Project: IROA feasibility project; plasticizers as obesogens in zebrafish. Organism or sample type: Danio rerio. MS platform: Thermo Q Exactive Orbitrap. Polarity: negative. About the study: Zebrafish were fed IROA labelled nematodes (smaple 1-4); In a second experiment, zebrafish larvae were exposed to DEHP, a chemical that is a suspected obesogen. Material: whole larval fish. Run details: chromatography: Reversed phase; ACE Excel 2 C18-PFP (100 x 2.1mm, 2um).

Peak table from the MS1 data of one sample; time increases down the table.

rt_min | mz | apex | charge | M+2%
7.66 | 439.187 | 2.6e4 | - | -
7.66 | 161.082 | 2.4e4 | - | -
7.66 | 344.183 | 1.7e5 | 1 | -
7.66 | 459.259 | 1.5e5 | - | -
7.66 | 513.198 | 1.5e5 | - | -
7.66 | 92.025 | 8.3e4 | - | -
7.66 | 481.239 | 6.8e4 | - | -
7.66 | 312.096 | 6.2e4 | - | -
7.66 | 473.221 | 5.0e4 | - | -
7.66 | 236.102 | 4.4e4 | - | -
7.66 | 448.219 | 4.2e4 | - | -
7.66 | 244.129 | 3.9e4 | - | -
7.66 | 229.071 | 3.1e4 | - | -
7.66 | 455.096 | 2.7e4 | 1 | -
7.66 | 189.077 | 2.7e4 | - | -
7.66 | 458.252 | 2.6e4 | - | -
7.66 | 449.222 | 2.6e4 | - | -
7.66 | 118.041 | 2.5e4 | - | -
7.66 | 136.051 | 1.3e5 | - | -
7.66 | 280.107 | 1.3e5 | - | -
7.66 | 312.116 | 6.7e4 | - | -
7.66 | 95.025 | 6.0e4 | - | -
7.66 | 214.447 | 5.5e4 | - | -
7.66 | 310.107 | 5.2e4 | - | -
7.66 | 334.079 | 4.5e4 | - | -
7.66 | 512.197 | 3.9e4 | - | -
7.66 | 302.089 | 3.5e4 | - | -
7.66 | 217.072 | 3.3e4 | - | -
7.66 | 121.052 | 3.0e4 | - | -
7.66 | 228.099 | 2.8e4 | - | -
7.67 | 333.040 | 4.0e4 | - | -
7.67 | 290.135 | 3.2e4 | - | -
7.67 | 107.044 | 2.5e4 | - | -
7.67 | 264.091 | 8.5e4 | - | -
7.67 | 89.024 | 6.7e4 | - | -
7.67 | 299.097 | 5.4e4 | - | -
7.67 | 334.047 | 3.6e4 | - | -
7.67 | 343.074 | 3.3e4 | - | -
7.67 | 350.093 | 1.3e5 | - | -
7.67 | 412.064 | 5.6e4 | - | -
7.67 | 242.113 | 2.6e4 | - | -
7.68 | 245.103 | 1.4e5 | 1 | -
7.68 | 329.146 | 6.5e4 | - | -
7.68 | 321.128 | 2.7e4 | - | -
7.69 | 171.067 | 3.5e4 | - | -
7.70 | 218.946 | 7.0e4 | - | -
7.70 | 172.940 | 4.3e4 | - | -
7.71 | 127.040 | 5.2e4 | - | -
7.71 | 270.145 | 4.9e4 | - | -
7.71 | 262.128 | 3.5e4 | - | -
7.72 | 138.056 | 2.5e4 | - | -
7.73 | 92.025 | 6.8e4 | - | -
7.74 | 201.077 | 6.4e4 | 1 | -
7.74 | 112.989 | 5.2e4 | - | -
7.76 | 315.095 | 4.2e4 | - | -
7.77 | 198.936 | 9.3e4 | - | -
7.77 | 240.928 | 3.1e4 | - | -
7.77 | 371.112 | 2.5e4 | - | -
7.77 | 379.129 | 5.4e4 | - | -
7.79 | 92.025 | 6.9e4 | - | -
7.79 | 99.019 | 6.2e4 | - | -
7.79 | 95.025 | 4.7e4 | - | -
7.80 | 131.071 | 4.1e4 | - | -
7.80 | 89.024 | 5.8e4 | - | -
7.82 | 218.101 | 7.7e4 | 1 | -
7.82 | 259.129 | 3.8e4 | - | -
7.83 | 341.145 | 2.4e4 | - | -
7.84 | 201.077 | 6.4e4 | - | -
7.84 | 329.145 | 4.0e4 | - | -
7.84 | 203.092 | 3.4e4 | - | -
7.85 | 181.048 | 4.5e4 | - | -
7.85 | 241.120 | 2.4e4 | - | -
7.86 | 232.915 | 3.3e4 | - | -
7.86 | 99.019 | 5.9e4 | - | -
7.87 | 158.082 | 1.7e5 | 1 | -
7.89 | 180.030 | 5.6e4 | - | -
7.90 | 233.103 | 1.4e5 | 1 | -
7.90 | 125.061 | 4.8e4 | - | -
7.90 | 162.839 | 3.9e4 | - | -
7.90 | 316.946 | 2.8e4 | - | -
7.90 | 178.978 | 2.5e4 | - | -
7.90 | 169.051 | 5.5e4 | - | -
7.90 | 160.842 | 3.6e4 | - | -
7.90 | 355.162 | 3.4e4 | - | -
7.92 | 92.025 | 5.4e4 | - | -
7.93 | 188.994 | 2.8e4 | - | -
7.94 | 252.106 | 1.7e5 | 1 | -
7.94 | 328.112 | 3.9e4 | - | -
7.94 | 259.121 | 3.6e4 | - | -
7.94 | 249.087 | 3.3e4 | - | -
7.94 | 127.077 | 8.6e4 | 1 | -
7.94 | 171.066 | 5.9e4 | - | -
7.95 | 92.025 | 6.2e4 | - | -
7.96 | 178.948 | 6.6e4 | - | -
7.98 | 146.961 | 1.6e5 | - | -
7.99 | 378.919 | 3.6e4 | - | -
8.00 | 95.025 | 4.4e4 | - | -
8.01 | 242.114 | 6.2e4 | - | -
8.01 | 234.096 | 2.9e4 | - | -
8.02 | 185.027 | 9.5e4 | 1 | -
8.02 | 215.092 | 6.5e4 | 1 | -
8.02 | 89.024 | 5.8e4 | - | -
8.02 | 185.082 | 3.7e4 | - | -
8.03 | 289.129 | 2.4e4 | - | -
8.03 | 121.030 | 1.4e5 | - | -
8.03 | 233.006 | 2.9e4 | - | -
8.04 | 190.928 | 1.3e5 | - | -
8.04 | 227.132 | 2.4e4 | 1 | -
8.04 | 89.024 | 6.5e4 | - | -
8.05 | 172.098 | 2.5e4 | - | -
8.06 | 168.145 | 7.1e4 | - | -
8.07 | 139.076 | 2.7e4 | - | -
8.08 | 164.957 | 7.2e4 | - | -
8.08 | 331.139 | 2.4e4 | - | -
8.09 | 164.102 | 1.8e5 | - | -
8.09 | 242.049 | 5.4e4 | - | -
8.09 | 280.966 | 3.8e4 | - | -
8.09 | 226.069 | 3.5e4 | - | -
8.11 | 348.953 | 2.6e4 | - | -
8.12 | 127.076 | 1.0e5 | 1 | -
8.12 | 171.066 | 8.7e4 | 1 | -
8.12 | 239.054 | 3.6e4 | - | -
8.12 | 272.124 | 1.1e5 | - | -
8.12 | 348.058 | 7.6e4 | 1 | -
8.12 | 264.107 | 5.1e4 | 1 | -
8.12 | 424.065 | 4.6e4 | - | -
8.12 | 203.092 | 4.4e4 | - | -
8.12 | 224.112 | 2.8e4 | - | -
8.12 | 356.077 | 1.6e5 | 1 | -
8.12 | 453.245 | 1.6e5 | - | -
8.12 | 445.226 | 1.4e5 | 1 | -
8.12 | 262.096 | 1.1e5 | - | -
8.12 | 217.095 | 9.2e4 | - | -
8.12 | 293.103 | 7.6e4 | - | -
8.12 | 284.077 | 7.1e4 | 1 | 31
8.12 | 227.125 | 6.8e4 | - | -
8.12 | 354.076 | 5.0e4 | 1 | -
8.12 | 276.060 | 3.6e4 | - | -
8.12 | 228.124 | 3.4e4 | - | -
8.12 | 442.208 | 3.3e4 | - | -
8.12 | 437.211 | 3.3e4 | 1 | -
8.12 | 467.210 | 3.2e4 | - | -
8.12 | 124.077 | 3.1e4 | - | -
8.12 | 475.229 | 2.9e4 | - | -
8.12 | 311.097 | 2.7e4 | - | -
8.12 | 452.243 | 2.5e4 | - | -
8.13 | 362.095 | 1.1e5 | - | -
8.13 | 112.998 | 8.4e4 | - | -
8.13 | 283.068 | 8.4e4 | - | -
8.13 | 181.126 | 5.5e4 | - | -
8.13 | 119.947 | 4.3e4 | - | -
8.13 | 254.078 | 3.5e4 | - | -
8.13 | 264.093 | 3.4e4 | - | -
8.13 | 372.050 | 2.4e4 | - | -
8.13 | 255.087 | 7.2e4 | 1 | -
8.13 | 188.093 | 4.3e4 | - | -
8.13 | 93.007 | 3.5e4 | - | -
8.14 | 256.080 | 2.7e4 | - | -
8.15 | 129.976 | 5.7e4 | - | -
8.15 | 92.025 | 5.4e4 | - | -
8.15 | 197.963 | 2.9e4 | - | -
8.15 | 185.027 | 2.7e4 | - | -
8.16 | 213.963 | 4.9e4 | - | -
8.18 | 254.114 | 5.4e4 | - | -
8.18 | 246.096 | 2.7e4 | - | -
8.18 | 170.943 | 2.6e4 | - | -
8.19 | 481.195 | 2.6e4 | 1 | -
8.19 | 331.139 | 2.6e4 | - | -
8.20 | 233.006 | 3.1e4 | - | -
8.20 | 266.106 | 2.9e4 | - | -
8.20 | 304.914 | 7.5e4 | - | -
8.20 | 185.082 | 4.7e4 | - | -
8.20 | 92.025 | 5.0e4 | - | -
8.20 | 289.129 | 4.7e4 | 1 | -
8.21 | 190.991 | 1.8e5 | 2 | -
8.21 | 215.092 | 1.1e5 | 1 | -
8.22 | 273.098 | 3.4e4 | - | -
8.23 | 168.144 | 1.4e5 | 1 | -
8.25 | 145.087 | 4.1e4 | - | -
8.26 | 229.107 | 5.2e4 | 1 | -
8.26 | 188.093 | 5.7e4 | 1 | -
8.26 | 194.113 | 3.5e4 | - | -
8.26 | 226.069 | 3.2e4 | - | -
8.27 | 256.080 | 3.9e4 | - | -
8.27 | 240.135 | 3.3e4 | - | -
8.29 | 243.124 | 2.7e4 | - | -
8.30 | 255.086 | 5.5e4 | 1 | -
8.31 | 257.103 | 5.5e4 | 1 | -
8.31 | 92.025 | 5.6e4 | - | -
8.32 | 332.125 | 4.5e4 | 1 | -
8.32 | 331.139 | 3.1e4 | 1 | -
8.34 | 95.025 | 3.0e4 | - | -
8.34 | 247.119 | 6.8e4 | 1 | -
8.35 | 242.114 | 3.2e4 | - | -
8.37 | 180.973 | 1.9e5 | - | -
8.37 | 378.919 | 3.6e4 | - | -
8.37 | 159.066 | 3.3e4 | - | -
8.37 | 248.960 | 9.9e4 | - | -
8.38 | 175.959 | 9.9e4 | - | -
8.38 | 316.946 | 3.7e4 | - | -
8.38 | 92.025 | 4.7e4 | - | -
8.38 | 372.902 | 2.7e4 | - | -
8.39 | 102.956 | 1.7e5 | - | -
8.40 | 317.123 | 7.5e4 | 1 | -
8.40 | 166.924 | 6.2e4 | - | -
8.40 | 232.914 | 3.4e4 | - | -
8.41 | 215.092 | 3.7e4 | - | -
8.42 | 185.082 | 5.8e4 | 1 | -
8.43 | 92.025 | 4.5e4 | - | -
8.43 | 176.960 | 3.9e4 | - | -
8.44 | 217.108 | 2.6e4 | - | -
8.45 | 479.214 | 2.5e4 | 1 | -
8.45 | 375.166 | 3.4e4 | 1 | -
8.46 | 365.137 | 2.8e4 | 1 | 38
8.47 | 92.025 | 4.8e4 | - | -
8.47 | 259.155 | 3.3e4 | 1 | -
8.47 | 164.927 | 1.9e5 | - | -
8.47 | 310.930 | 7.7e4 | - | -
8.47 | 104.954 | 6.4e4 | - | -
8.47 | 89.024 | 5.3e4 | - | -
8.47 | 187.097 | 3.3e4 | - | -
8.49 | 160.842 | 1.6e5 | - | -
8.49 | 162.839 | 1.4e5 | - | -
8.49 | 273.098 | 5.0e4 | - | -
8.49 | 164.835 | 4.7e4 | - | -
8.49 | 242.115 | 3.1e4 | - | -
8.49 | 170.871 | 3.1e4 | - | -
8.49 | 126.881 | 2.6e4 | - | -
8.50 | 92.007 | 1.0e5 | - | -
8.50 | 302.076 | 5.8e4 | - | -
8.50 | 330.059 | 3.2e4 | - | -
8.50 | 232.450 | 1.2e5 | - | -
8.50 | 758.187 | 5.3e4 | - | -
8.50 | 352.040 | 3.7e4 | - | -
8.51 | 71.013 | 1.8e5 | - | -
8.51 | 344.058 | 1.1e5 | - | -
8.51 | 231.709 | 9.0e4 | - | -
8.51 | 159.006 | 6.3e4 | - | -
8.51 | 257.934 | 5.5e4 | - | -
8.51 | 292.037 | 5.3e4 | - | -
8.51 | 132.030 | 3.4e4 | - | -
8.51 | 736.212 | 1.1e5 | 1 | -
8.51 | 742.226 | 9.9e4 | 1 | -
8.51 | 503.121 | 9.3e4 | - | -
8.51 | 549.126 | 6.8e4 | - | -
8.51 | 290.040 | 1.9e5 | - | -
8.51 | 509.137 | 1.4e5 | 1 | -
8.51 | 362.040 | 8.3e4 | - | -
8.51 | 241.961 | 7.6e4 | - | -
8.51 | 525.101 | 5.9e4 | - | -
8.51 | 531.116 | 3.4e4 | - | -
8.51 | 73.065 | 3.2e4 | - | -
8.52 | 167.035 | 4.7e4 | - | -
8.52 | 158.216 | 2.9e4 | - | -
8.52 | 306.007 | 2.8e4 | - | -
8.52 | 452.009 | 2.4e4 | - | -
8.52 | 384.022 | 1.2e5 | 1 | -
8.52 | 390.039 | 4.6e4 | - | -
8.52 | 323.055 | 4.3e4 | - | -
8.52 | 312.023 | 3.7e4 | - | -
8.52 | 317.060 | 2.6e4 | - | -
8.52 | 86.024 | 2.6e4 | - | -
8.53 | 160.842 | 1.6e5 | - | -
8.53 | 162.839 | 1.5e5 | - | -
8.53 | 164.836 | 4.8e4 | - | -
8.53 | 123.045 | 3.7e4 | - | -
8.53 | 170.833 | 2.5e4 | - | -
8.53 | 170.871 | 4.0e4 | - | -
8.53 | 126.881 | 2.5e4 | - | -
8.54 | 361.223 | 3.9e4 | 1 | -
8.55 | 112.989 | 5.5e4 | - | -
8.55 | 89.024 | 5.2e4 | - | -
8.55 | 197.963 | 3.1e4 | - | -
8.55 | 152.978 | 3.6e4 | - | -
8.56 | 121.030 | 1.5e5 | 1 | -
8.56 | 156.975 | 5.0e4 | - | -
8.56 | 92.025 | 4.0e4 | - | -
8.56 | 218.946 | 2.4e4 | - | -
8.57 | 195.064 | 1.9e5 | 1 | -
8.57 | 329.160 | 4.5e4 | 1 | -
8.57 | 257.034 | 4.2e4 | 1 | -
8.57 | 365.137 | 2.6e4 | - | -
8.57 | 263.050 | 3.2e4 | - | -
8.57 | 176.960 | 3.9e4 | - | -
8.58 | 164.957 | 6.9e4 | - | -
8.58 | 241.107 | 3.4e4 | 1 | -
8.58 | 317.161 | 3.0e4 | - | -
8.59 | 273.098 | 2.5e4 | - | -
8.59 | 146.939 | 1.1e5 | - | -
8.60 | 317.123 | 7.4e4 | 1 | -
8.60 | 307.095 | 2.5e4 | 1 | 38
8.61 | 92.025 | 3.7e4 | - | -
8.61 | 271.118 | 3.5e4 | - | -
8.61 | 89.024 | 5.2e4 | - | -
8.61 | 84.990 | 3.2e4 | - | -
8.62 | 229.107 | 3.6e4 | - | -
8.63 | 175.097 | 5.1e4 | - | -
8.64 | 103.014 | 2.5e4 | - | -
8.65 | 92.025 | 4.2e4 | - | -
8.65 | 207.011 | 1.7e5 | 1 | 5
8.65 | 361.223 | 6.8e4 | 1 | -
8.65 | 215.092 | 4.3e4 | - | -
8.66 | 248.096 | 3.8e4 | 1 | -
8.66 | 198.086 | 1.5e5 | 1 | -
8.66 | 158.978 | 1.1e5 | - | -
8.66 | 260.054 | 3.6e4 | 1 | -
8.68 | 213.077 | 3.2e4 | - | -
8.68 | 449.169 | 7.6e4 | 1 | -
8.69 | 403.163 | 6.1e4 | 1 | -
8.70 | 241.107 | 7.5e4 | 1 | -
8.70 | 305.124 | 4.9e4 | 1 | -
8.70 | 295.095 | 2.9e4 | 1 | 37
8.72 | 361.222 | 1.6e5 | 1 | 3
8.72 | 128.959 | 2.5e4 | - | -
8.73 | 257.102 | 5.0e4 | 1 | -
8.73 | 92.025 | 4.5e4 | - | -
8.73 | 293.079 | 3.4e4 | 1 | 35
8.74 | 239.092 | 4.4e4 | 1 | -
8.74 | 228.994 | 3.4e4 | - | -
8.74 | 217.108 | 4.6e4 | 1 | -
8.74 | 261.135 | 3.6e4 | 1 | -
8.74 | 127.077 | 3.1e4 | - | -
8.75 | 239.054 | 3.0e4 | - | -
8.75 | 187.097 | 3.0e4 | - | -
8.77 | 317.161 | 2.7e4 | 1 | -
8.77 | 274.070 | 2.8e4 | 1 | -
8.78 | 92.025 | 4.5e4 | - | -
8.79 | 157.087 | 3.9e4 | - | -
8.81 | 92.025 | 4.0e4 | - | -
8.81 | 164.927 | 1.9e5 | - | -
8.83 | 92.025 | 3.9e4 | - | -
8.83 | 305.161 | 5.0e4 | 1 | -
8.83 | 387.203 | 2.7e4 | 1 | -
8.84 | 88.003 | 9.3e4 | - | -
8.84 | 155.071 | 3.5e4 | - | -
8.85 | 222.077 | 5.6e4 | 1 | -
8.85 | 290.064 | 3.1e4 | 1 | -
8.85 | 185.082 | 2.9e4 | - | -
8.85 | 228.098 | 2.5e4 | - | -
8.85 | 199.043 | 2.7e4 | 1 | -
8.87 | 201.077 | 9.4e4 | 1 | -
8.87 | 200.128 | 5.7e4 | 1 | -
8.87 | 92.025 | 4.1e4 | - | -
8.88 | 178.949 | 6.5e4 | - | -
8.88 | 201.114 | 3.2e4 | - | -
8.89 | 261.135 | 1.7e5 | 1 | -
8.89 | 304.914 | 7.4e4 | - | -
8.89 | 317.124 | 3.1e4 | 1 | -
8.90 | 92.007 | 7.6e4 | - | -
8.90 | 215.093 | 2.7e4 | - | -
8.91 | 231.124 | 2.6e4 | - | -
8.92 | 92.025 | 3.7e4 | - | -
8.92 | 317.161 | 7.0e4 | 1 | -
8.93 | 262.112 | 4.2e4 | 1 | -
8.93 | 361.222 | 5.7e4 | 1 | -
8.95 | 88.003 | 7.5e4 | - | -
8.97 | 92.025 | 4.1e4 | - | -
8.97 | 151.040 | 3.1e4 | - | -
9.00 | 229.107 | 4.4e4 | 1 | -
9.00 | 231.124 | 3.9e4 | 1 | -
9.01 | 112.989 | 5.5e4 | - | -
9.01 | 93.007 | 4.0e4 | - | -
9.02 | 173.082 | 7.0e4 | 1 | -
9.02 | 333.154 | 3.3e4 | 1 | -
9.02 | 92.025 | 3.8e4 | - | -
9.03 | 93.007 | 3.2e4 | - | -
9.04 | 317.161 | 4.6e4 | 1 | -
9.04 | 92.025 | 3.7e4 | - | -
9.04 | 155.071 | 2.9e4 | - | -
9.05 | 305.161 | 3.5e4 | - | -
9.07 | 232.914 | 3.4e4 | - | -
9.08 | 199.097 | 1.4e5 | 1 | -
9.08 | 92.025 | 4.2e4 | - | -
9.11 | 375.202 | 2.8e4 | - | -
9.14 | 149.024 | 4.0e4 | - | -
9.14 | 264.106 | 3.8e4 | - | -
9.15 | 92.025 | 3.9e4 | - | -
9.15 | 302.083 | 2.7e4 | 1 | -
9.15 | 272.125 | 9.1e4 | - | -
9.15 | 241.110 | 5.6e4 | - | -
9.15 | 310.102 | 4.8e4 | - | -
9.15 | 340.113 | 3.4e4 | - | -
9.16 | 231.077 | 6.7e4 | 1 | -
9.16 | 305.161 | 4.5e4 | 1 | -
9.16 | 93.007 | 3.7e4 | - | -
9.17 | 89.024 | 5.2e4 | - | -
9.18 | 227.092 | 2.6e4 | - | -
9.18 | 363.202 | 3.4e4 | 1 | -
9.18 | 273.134 | 2.7e4 | - | -
9.19 | 166.924 | 6.4e4 | - | -
9.19 | 321.154 | 2.9e4 | - | -
9.19 | 319.131 | 8.6e4 | 1 | -
9.20 | 92.025 | 3.7e4 | - | -
9.21 | 170.944 | 2.9e4 | - | -
9.22 | 252.137 | 2.8e4 | - | -
9.22 | 243.124 | 6.9e4 | 1 | -
9.22 | 253.145 | 2.9e4 | 1 | -
9.23 | 271.050 | 8.2e4 | 1 | -
9.23 | 277.066 | 6.6e4 | - | -
9.23 | 119.947 | 3.3e4 | - | -
